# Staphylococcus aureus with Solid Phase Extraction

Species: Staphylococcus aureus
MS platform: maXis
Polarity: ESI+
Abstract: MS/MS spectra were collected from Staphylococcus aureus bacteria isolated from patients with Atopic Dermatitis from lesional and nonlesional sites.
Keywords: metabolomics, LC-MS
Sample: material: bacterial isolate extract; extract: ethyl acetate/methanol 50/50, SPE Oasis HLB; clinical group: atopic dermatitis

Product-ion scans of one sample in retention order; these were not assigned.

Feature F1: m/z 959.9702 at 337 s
ions = [(825.9797, 1000), (431.1081, 683), (335.0893, 634), (350.9883, 622), (957.9763, 573), (345.1742, 561), (394.9427, 561), (271.1260, 524), (288.1433, 439), (710.0707, 390), (912.3097, 390), (603.0500, 378), (229.0662, 366), (436.8811, 366), (824.6592, 341), (441.1080, 329), (925.4261, 329), (780.8785, 305), (957.8756, 305), (458.1099, 268), (546.0290, 232), (958.0376, 232)]

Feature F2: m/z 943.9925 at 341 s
ions = [(943.9882, 1000), (406.2284, 177), (112.0521, 160), (366.7981, 109), (471.6858, 104), (753.4561, 92), (694.0555, 90), (648.9044, 83), (463.9027, 80), (389.1574, 66), (915.5995, 66), (739.4269, 49)]

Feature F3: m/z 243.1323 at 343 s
ions = [(243.1342, 1000), (197.0053, 229), (179.1085, 177), (186.9164, 177), (221.0419, 162)]

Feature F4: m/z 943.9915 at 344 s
ions = [(943.9949, 1000), (585.1907, 145), (597.1590, 142), (381.1608, 119), (671.0557, 114), (598.9632, 93), (675.0464, 90), (325.2305, 83), (897.3453, 80), (556.7133, 70), (488.0035, 67), (924.0658, 67), (206.0403, 54)]

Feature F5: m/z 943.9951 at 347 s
ions = [(943.9845, 1000), (395.0496, 204), (358.9959, 194), (300.1680, 163), (637.8929, 163), (437.1913, 156), (387.2698, 129), (923.8608, 109), (940.5151, 109), (512.7958, 105), (694.2491, 99), (563.1078, 71), (941.2405, 58), (731.0315, 51)]

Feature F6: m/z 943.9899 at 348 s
ions = [(944.0000, 1000), (719.0779, 120), (110.0271, 113), (226.9556, 101), (349.1866, 90), (397.1509, 76), (423.1028, 74), (842.4136, 71), (928.0571, 55), (448.8818, 51), (940.3685, 46), (764.3729, 37)]

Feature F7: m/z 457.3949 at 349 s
ions = [(457.3984, 1000), (158.0766, 235), (166.1669, 171), (441.2037, 151), (257.1288, 132), (433.7874, 105), (398.3183, 96), (399.3196, 94), (445.0261, 92), (327.2303, 83), (454.9799, 53), (256.1687, 42)]

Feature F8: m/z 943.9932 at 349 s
ions = [(943.9900, 1000), (188.0148, 163), (567.9589, 133), (203.0457, 114), (149.0489, 102), (175.0310, 100), (315.1184, 100), (612.3025, 78), (910.0566, 67), (302.9896, 65), (537.5015, 59), (880.9997, 59), (633.0015, 47), (793.3638, 47), (808.0588, 45)]

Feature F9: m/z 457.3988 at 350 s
ions = [(201.0025, 1000), (208.8186, 774), (245.0705, 742), (398.3197, 710), (367.1000, 645), (225.0182, 629), (415.1463, 613), (213.1346, 581), (282.2767, 581), (401.0950, 532), (397.2077, 516), (428.1567, 468), (455.3742, 339)]

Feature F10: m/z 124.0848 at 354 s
ions = [(124.0832, 1000), (115.9614, 187)]

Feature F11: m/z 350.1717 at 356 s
ions = [(136.0493, 1000), (254.1336, 374), (80.9449, 331), (122.0898, 326), (302.1987, 289), (86.0974, 257), (313.2928, 235)]

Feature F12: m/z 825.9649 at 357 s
ions = [(825.9634, 1000), (537.1313, 305), (272.9428, 275), (200.1105, 258), (406.7902, 249), (347.9307, 210), (252.9186, 189), (487.9324, 185), (291.9470, 180), (363.9316, 180), (538.6041, 172), (822.0389, 167), (286.1305, 163), (308.8969, 155), (412.9412, 155), (277.2526, 150), (265.9017, 137), (341.1221, 137), (441.2439, 133), (763.8981, 129), (284.9632, 124), (332.1604, 120), (713.6005, 120), (581.8478, 116), (585.3504, 116), (693.9731, 112), (795.9998, 112), (785.8807, 107), (506.9355, 103), (447.8967, 99), (790.9998, 99), (299.9303, 94), (695.9504, 77), (452.7120, 60), (581.9174, 60), (822.2106, 56)]

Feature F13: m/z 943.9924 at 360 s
ions = [(944.0046, 1000), (623.2524, 107), (198.9571, 83), (378.9189, 81), (897.7399, 71), (325.2041, 66), (469.1324, 66), (178.8858, 64), (265.8646, 61), (622.0114, 41), (767.4705, 38), (826.6929, 30), (523.4879, 28), (264.0888, 17)]

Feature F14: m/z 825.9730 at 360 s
ions = [(468.9352, 1000), (496.9331, 828), (360.8901, 800), (693.9596, 800), (203.0550, 757), (705.2850, 728), (739.4418, 728), (824.4477, 728), (263.8965, 642), (274.9607, 614), (469.9184, 614), (616.9435, 571), (245.8649, 557), (389.8347, 557), (397.3020, 528), (693.8780, 514), (463.1364, 500), (582.9328, 443), (644.0020, 443), (581.9243, 429), (477.0815, 400), (821.9880, 314), (822.9649, 314), (217.0781, 286), (660.3703, 271), (357.8943, 257)]

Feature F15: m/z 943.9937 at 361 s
ions = [(943.9971, 1000), (688.3279, 119), (523.8455, 110), (270.1803, 102), (906.9234, 84), (226.9925, 82), (283.8775, 76), (491.8177, 74), (544.3138, 68), (582.9620, 61), (477.0233, 59), (634.2714, 49), (815.9536, 47), (683.0068, 33), (905.0021, 31)]

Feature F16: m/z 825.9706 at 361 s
ions = [(825.9788, 1000), (693.9539, 291), (247.9365, 238), (694.9612, 219), (583.9382, 208), (785.8903, 208), (659.0051, 189), (249.9052, 185), (175.0363, 181), (305.9086, 174), (179.0687, 170), (472.4311, 166), (272.9432, 143), (525.2067, 143), (243.8993, 132), (725.9919, 128), (228.9025, 125), (490.9196, 125), (764.8108, 121), (805.9195, 113), (234.9496, 106), (347.8788, 102), (584.9065, 102), (739.4545, 98), (581.9235, 91), (561.9136, 64), (263.9250, 57)]

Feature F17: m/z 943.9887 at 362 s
ions = [(943.9962, 1000), (766.9443, 102), (226.2340, 88), (937.3678, 76), (876.2411, 72), (941.5457, 70), (523.4678, 61), (873.0518, 53), (789.8915, 49), (315.2278, 47), (120.0215, 27)]

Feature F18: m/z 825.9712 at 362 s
ions = [(825.9625, 1000), (739.4736, 210), (273.1854, 206), (341.0713, 187), (309.0414, 183), (583.9319, 180), (228.9011, 165), (466.2470, 157), (551.4976, 157), (783.1024, 157), (263.8992, 154), (693.9288, 154), (518.8091, 150), (413.0409, 142), (806.7610, 142), (734.4358, 139), (361.2244, 135), (497.2125, 135), (337.8975, 127), (565.2397, 116), (822.5511, 109), (307.9006, 105), (581.9129, 105), (266.8541, 97), (675.9672, 97), (286.1273, 90), (399.7026, 82), (817.5555, 45)]

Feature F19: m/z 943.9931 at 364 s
ions = [(943.9920, 1000), (418.8643, 149), (288.8626, 128), (404.0208, 128), (850.9039, 123), (678.0011, 107), (856.2603, 107), (348.9845, 79), (869.9210, 79), (486.1485, 68), (584.9277, 65), (863.4988, 65), (713.9897, 60), (878.0474, 55)]

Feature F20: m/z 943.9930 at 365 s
ions = [(944.0005, 1000), (274.9274, 118), (323.1775, 116), (360.9024, 113), (548.1571, 99), (740.4442, 96), (359.1896, 94), (669.2927, 94), (704.9033, 92), (882.0138, 92), (545.0256, 67), (582.8029, 67), (551.5062, 63), (647.9171, 63), (886.1739, 58), (739.4980, 29)]

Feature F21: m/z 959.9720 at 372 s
ions = [(959.9750, 1000), (957.9749, 598), (82.0252, 275), (393.1099, 236), (956.5260, 218), (195.0064, 205), (419.0235, 201), (544.3055, 201), (933.5447, 192), (581.9581, 157), (958.0408, 148), (868.4110, 144), (889.0164, 144), (718.0507, 109), (651.3040, 105), (449.9146, 100), (282.3040, 74), (387.0179, 52)]

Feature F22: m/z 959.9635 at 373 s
ions = [(959.9653, 1000), (957.9772, 547), (705.0536, 297), (957.2415, 224), (298.0994, 207), (307.1413, 207), (918.9982, 185), (587.0691, 181), (602.9762, 181), (325.2166, 177), (506.0730, 168), (921.9918, 164), (672.3707, 142), (739.4398, 142), (568.8475, 138), (901.0112, 129), (572.7926, 116), (881.2665, 116), (421.1443, 108), (940.9682, 99), (305.8705, 86), (856.8214, 86), (900.0044, 73), (851.3311, 60), (677.9782, 56)]

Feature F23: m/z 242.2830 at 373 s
ions = [(242.2801, 1000), (176.9601, 89)]

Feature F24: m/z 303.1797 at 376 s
ions = [(303.1777, 1000), (237.0970, 335), (236.9048, 260), (301.1508, 253), (173.0005, 243), (199.1358, 214), (153.9892, 168), (260.1727, 141), (161.0204, 135), (202.8712, 128), (257.2256, 125), (285.1654, 118), (221.1026, 46)]

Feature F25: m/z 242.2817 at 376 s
ions = [(242.2836, 1000), (131.1022, 115)]

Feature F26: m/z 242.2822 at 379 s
ions = [(242.2853, 1000), (178.9895, 66)]

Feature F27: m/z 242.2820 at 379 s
ions = [(242.2804, 1000), (202.1835, 30)]

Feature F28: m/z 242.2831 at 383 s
ions = [(242.2865, 1000), (242.2464, 265), (242.2248, 117), (240.8012, 101), (242.1236, 69)]

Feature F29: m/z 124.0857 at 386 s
ions = [(124.0878, 1000), (124.0592, 651), (124.0318, 258), (123.9573, 206), (124.1484, 53)]

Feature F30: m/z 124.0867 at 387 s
ions = [(124.0867, 1000), (113.9614, 182)]
